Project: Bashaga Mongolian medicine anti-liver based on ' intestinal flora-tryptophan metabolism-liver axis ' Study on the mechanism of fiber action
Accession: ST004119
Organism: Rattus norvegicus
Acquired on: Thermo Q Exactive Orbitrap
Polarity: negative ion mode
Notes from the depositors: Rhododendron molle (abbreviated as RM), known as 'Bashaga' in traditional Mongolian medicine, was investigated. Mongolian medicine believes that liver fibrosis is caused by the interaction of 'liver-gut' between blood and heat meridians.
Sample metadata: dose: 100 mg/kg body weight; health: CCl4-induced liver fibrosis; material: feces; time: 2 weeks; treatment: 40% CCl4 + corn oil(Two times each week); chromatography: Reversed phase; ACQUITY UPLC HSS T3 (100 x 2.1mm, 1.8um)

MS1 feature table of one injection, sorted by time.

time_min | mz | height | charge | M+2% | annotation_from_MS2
6.54 | 389.200 | 6.9e5 | 1 | - |
6.61 | 195.905 | 3.1e6 | - | - |
6.61 | 305.176 | 9.9e5 | 1 | - |
6.61 | 311.223 | 8.1e5 | 1 | - |
6.65 | 241.898 | 5.7e6 | 1 | - |
6.65 | 239.128 | 2.3e6 | 1 | - |
6.65 | 195.138 | 1.9e6 | 1 | - |
6.68 | 186.897 | 6.3e5 | - | - |
6.72 | 313.238 | 1.8e6 | 1 | 3 |
6.72 | 293.176 | 1.2e6 | 1 | - |
6.72 | 503.337 | 9.3e5 | 1 | - |
6.72 | 447.311 | 7.3e5 | 1 | - |
6.76 | 455.316 | 1.2e6 | 1 | - |
6.83 | 457.332 | 5.1e7 | 1 | 5 |
6.83 | 438.262 | 8.1e6 | 1 | 3 |
6.83 | 389.269 | 5.2e6 | 1 | 3 |
6.83 | 487.342 | 2.9e6 | 1 | - |
6.83 | 525.319 | 2.1e6 | 1 | 6 |
6.83 | 143.864 | 1.3e6 | - | - |
6.83 | 301.238 | 1.3e6 | 1 | - |
6.83 | 603.262 | 7.6e5 | 1 | 22 |
6.83 | 224.908 | 5.8e5 | - | - |
6.83 | 383.328 | 5.6e5 | - | - |
6.86 | 471.311 | 5.8e6 | 1 | - |
6.93 | 505.353 | 1.9e6 | 1 | - |
6.93 | 445.296 | 6.1e5 | 1 | - |
6.97 | 535.273 | 6.4e6 | 1 | 3 |
6.97 | 476.278 | 1.0e6 | 1 | - |
7.08 | 214.879 | 4.1e6 | 1 | 1 |
7.08 | 243.899 | 2.4e6 | - | - |
7.08 | 197.807 | 1.9e6 | 1 | 48 |
7.08 | 195.810 | 1.7e6 | 1 | - |
7.08 | 146.937 | 1.2e6 | - | - |
7.08 | 315.254 | 1.2e6 | - | - |
7.08 | 279.233 | 9.4e5 | 1 | - |
7.08 | 245.894 | 9.3e5 | - | - |
7.08 | 190.927 | 8.6e5 | - | - |
7.08 | 213.916 | 5.6e5 | - | - |
7.12 | 564.330 | 1.2e6 | 1 | - |
7.12 | 453.301 | 9.4e5 | - | - |
7.15 | 479.301 | 4.3e6 | 1 | - |
7.15 | 433.295 | 2.2e6 | - | - |
7.15 | 588.330 | 9.0e5 | - | - |
7.19 | 116.927 | 2.6e6 | - | - |
7.19 | 285.207 | 7.5e5 | - | - |
7.22 | 457.331 | 5.5e6 | 1 | - |
7.22 | 485.327 | 4.4e6 | 1 | - |
7.22 | 476.278 | 1.7e6 | 1 | - |
7.26 | 849.623 | 1.9e7 | 1 | 16 |
7.26 | 483.272 | 9.5e6 | 1 | 4 |
7.26 | 459.272 | 5.1e6 | 1 | - |
7.26 | 449.327 | 4.8e6 | 1 | - |
7.26 | 580.327 | 3.3e6 | 1 | - |
7.26 | 165.018 | 1.7e6 | - | - |
7.26 | 841.617 | 1.3e6 | - | - |
7.26 | 391.216 | 1.1e6 | 1 | - |
7.26 | 371.189 | 9.6e5 | - | - |
7.26 | 460.082 | 9.2e5 | - | - |
7.26 | 132.866 | 7.2e5 | - | - |
7.26 | 454.281 | 6.9e5 | 1 | - |
7.26 | 121.028 | 6.5e5 | - | - |
7.29 | 391.285 | 5.0e8 | 1 | 4 |
7.29 | 783.576 | 2.3e8 | 1 | 15 |
7.29 | 307.191 | 5.0e7 | 1 | 2 |
7.29 | 437.290 | 3.4e7 | 1 | 4 |
7.29 | 805.558 | 1.6e7 | 1 | 15 | C48H78NaO8-
7.29 | 837.494 | 9.3e6 | 1 | 14 |
7.29 | 491.210 | 8.0e6 | 1 | 7 |
7.29 | 427.261 | 7.5e6 | 1 | 32 |
7.29 | 836.487 | 7.2e6 | - | - |
7.29 | 289.181 | 5.9e6 | 1 | - |
7.29 | 537.288 | 2.8e6 | 1 | - |
7.29 | 534.192 | 1.7e6 | 1 | - |
7.29 | 391.081 | 8.6e5 | - | - |
7.29 | 972.618 | 8.5e5 | - | - |
7.29 | 497.294 | 6.7e5 | - | - |
7.29 | 821.532 | 6.0e5 | - | - |
7.29 | 873.546 | 5.8e5 | - | - |
7.29 | 459.348 | 5.6e5 | - | - |
7.29 | 641.462 | 5.5e5 | - | - |
7.32 | 476.262 | 2.7e6 | 1 | - |
7.32 | 471.311 | 9.9e5 | - | - |
7.32 | 449.243 | 7.3e5 | 1 | 38 |
7.32 | 508.200 | 6.5e5 | - | - |
7.32 | 863.601 | 5.7e5 | - | - |
7.36 | 389.269 | 3.3e7 | 1 | 9 |
7.36 | 781.561 | 9.1e6 | 1 | - |
7.36 | 315.254 | 2.9e6 | 1 | - |
7.36 | 803.542 | 1.3e6 | - | - |
7.36 | 160.841 | 1.1e6 | - | - |
7.36 | 425.246 | 8.9e5 | - | - |
7.36 | 435.275 | 7.3e5 | - | - |
7.36 | 489.194 | 6.9e5 | - | - |
7.36 | 135.970 | 5.7e5 | - | - |
7.40 | 143.864 | 1.1e6 | - | - |
7.40 | 146.937 | 9.7e5 | - | - |
7.40 | 162.838 | 8.5e5 | - | - |
7.40 | 521.294 | 5.7e5 | 1 | - |
7.43 | 461.327 | 1.1e6 | 1 | - |
7.43 | 487.343 | 6.1e5 | 1 | - |
